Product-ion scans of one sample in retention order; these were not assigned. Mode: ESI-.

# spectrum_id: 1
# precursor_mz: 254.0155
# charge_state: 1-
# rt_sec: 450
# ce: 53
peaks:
61.988 (1.000)
83.047 (0.046)
91.989 (0.070)
91.995 (0.047)
138.175 (0.042)

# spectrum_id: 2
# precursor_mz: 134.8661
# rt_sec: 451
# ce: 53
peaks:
65.015 (0.157)
78.010 (0.060)
89.025 (0.141)
91.989 (0.071)
91.994 (0.069)
92.026 (0.254)
134.867 (1.000)

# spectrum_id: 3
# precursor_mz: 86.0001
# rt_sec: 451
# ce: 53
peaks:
61.445 (0.119)
68.258 (0.143)
71.858 (0.148)
74.901 (0.112)
83.262 (0.132)
86.000 (1.000)

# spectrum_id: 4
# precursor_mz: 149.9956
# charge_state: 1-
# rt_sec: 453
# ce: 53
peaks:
56.948 (0.224)
91.991 (0.389)
106.006 (0.402)
149.996 (1.000)

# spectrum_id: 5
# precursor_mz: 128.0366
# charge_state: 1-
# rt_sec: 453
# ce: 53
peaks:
52.067 (0.079)
57.053 (0.078)
65.955 (0.078)
91.990 (0.081)
128.037 (1.000)

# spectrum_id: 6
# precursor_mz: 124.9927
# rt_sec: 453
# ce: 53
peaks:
79.958 (1.000)
94.982 (0.163)
106.982 (0.055)
124.993 (0.400)

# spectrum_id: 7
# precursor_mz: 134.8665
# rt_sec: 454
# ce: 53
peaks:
65.015 (0.177)
89.025 (0.138)
91.989 (0.259)
92.026 (0.521)
134.867 (1.000)

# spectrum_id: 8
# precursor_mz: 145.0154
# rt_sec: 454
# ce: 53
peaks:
57.647 (0.553)
60.522 (0.491)
63.752 (0.543)
65.530 (0.557)
74.137 (0.549)
79.537 (0.549)
89.955 (0.572)
91.991 (1.000)
113.307 (0.570)
114.308 (0.627)

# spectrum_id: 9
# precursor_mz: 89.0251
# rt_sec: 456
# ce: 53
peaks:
58.911 (0.014)
69.066 (0.015)
71.014 (0.049)
87.010 (0.018)
89.025 (1.000)

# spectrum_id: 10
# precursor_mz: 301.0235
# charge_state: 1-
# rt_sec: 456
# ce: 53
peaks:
79.958 (1.000)
91.991 (0.151)
94.982 (0.223)
106.983 (0.093)
124.993 (0.357)
136.962 (0.034)
254.826 (0.040)

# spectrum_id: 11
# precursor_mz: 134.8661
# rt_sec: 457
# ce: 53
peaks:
65.015 (0.074)
75.955 (0.061)
89.026 (0.089)
91.992 (0.082)
92.026 (0.336)
134.867 (1.000)

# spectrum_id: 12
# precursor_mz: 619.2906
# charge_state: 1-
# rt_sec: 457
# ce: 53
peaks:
54.027 (0.062)
78.960 (1.000)
88.880 (0.066)
90.047 (0.074)
91.989 (0.078)
96.971 (0.076)
207.262 (0.075)
294.150 (0.065)
493.571 (0.076)
513.675 (0.073)
619.295 (0.199)

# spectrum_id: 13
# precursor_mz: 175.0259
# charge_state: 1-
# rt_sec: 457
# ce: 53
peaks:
87.010 (0.891)
88.013 (1.000)
91.991 (0.998)
126.136 (0.891)

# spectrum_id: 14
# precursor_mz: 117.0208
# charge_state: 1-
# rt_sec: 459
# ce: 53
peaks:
73.030 (1.000)
91.989 (0.062)
99.010 (0.080)
117.021 (0.263)

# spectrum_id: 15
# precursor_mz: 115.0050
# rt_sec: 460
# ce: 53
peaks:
54.237 (0.615)
55.466 (0.574)
57.569 (0.577)
59.116 (0.724)
63.127 (0.654)
91.992 (1.000)

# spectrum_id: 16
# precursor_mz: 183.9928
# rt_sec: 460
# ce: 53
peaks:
68.996 (1.000)
69.999 (0.400)
91.991 (0.196)
93.054 (0.084)
112.987 (0.146)
113.991 (0.172)

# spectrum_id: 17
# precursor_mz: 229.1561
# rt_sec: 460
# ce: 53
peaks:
68.996 (1.000)
112.987 (0.274)
182.990 (0.078)

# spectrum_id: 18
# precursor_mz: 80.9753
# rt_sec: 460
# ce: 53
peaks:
50.468 (0.722)
52.511 (0.780)
54.548 (0.857)
55.083 (0.777)
57.204 (1.000)

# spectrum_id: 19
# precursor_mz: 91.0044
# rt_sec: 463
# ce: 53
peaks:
64.481 (1.000)

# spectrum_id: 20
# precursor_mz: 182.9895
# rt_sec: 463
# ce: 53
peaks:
68.996 (1.000)
112.987 (0.243)

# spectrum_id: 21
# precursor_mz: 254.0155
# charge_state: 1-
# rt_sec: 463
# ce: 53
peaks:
61.988 (1.000)

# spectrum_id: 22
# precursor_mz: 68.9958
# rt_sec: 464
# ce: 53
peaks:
61.739 (1.000)

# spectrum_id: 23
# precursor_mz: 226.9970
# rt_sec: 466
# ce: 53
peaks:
71.014 (1.000)
91.989 (0.946)
91.995 (0.662)
111.010 (0.569)
112.990 (0.878)
136.977 (0.408)
140.029 (0.370)
149.168 (0.428)
167.051 (0.380)
225.084 (0.378)

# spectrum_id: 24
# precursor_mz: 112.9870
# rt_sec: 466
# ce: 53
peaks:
68.996 (1.000)
112.987 (0.031)

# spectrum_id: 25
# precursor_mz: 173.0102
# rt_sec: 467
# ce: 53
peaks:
56.011 (0.503)
71.014 (0.665)
91.990 (0.947)
116.880 (0.606)
118.906 (0.534)
143.000 (1.000)
151.181 (0.643)

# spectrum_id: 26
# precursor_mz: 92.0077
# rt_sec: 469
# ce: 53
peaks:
52.683 (0.743)
56.383 (0.870)
56.666 (0.921)
57.595 (0.986)
60.379 (0.820)
70.115 (1.000)

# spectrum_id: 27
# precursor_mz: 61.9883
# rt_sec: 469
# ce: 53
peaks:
61.988 (1.000)

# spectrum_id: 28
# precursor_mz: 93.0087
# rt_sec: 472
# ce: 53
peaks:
50.246 (0.263)
57.251 (0.269)
65.015 (0.936)
78.421 (0.307)
93.010 (1.000)

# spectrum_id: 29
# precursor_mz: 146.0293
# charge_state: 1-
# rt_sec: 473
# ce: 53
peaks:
71.072 (0.762)
80.992 (0.842)
91.991 (1.000)
130.927 (0.794)

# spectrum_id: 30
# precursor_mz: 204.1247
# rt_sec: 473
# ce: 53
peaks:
62.078 (0.343)
91.989 (0.512)
91.994 (0.516)
100.858 (0.391)
160.042 (1.000)
162.897 (0.408)

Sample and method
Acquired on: Thermo Q Exactive Orbitrap
Run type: pooled QC
Sample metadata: treatment group: Quality Control; sample source: Quality Control; chromatography: HILIC; Merck SeQuant ZIC-HILIC (150 x 2.1 mm, 5 µm); material: Duodenum
Study: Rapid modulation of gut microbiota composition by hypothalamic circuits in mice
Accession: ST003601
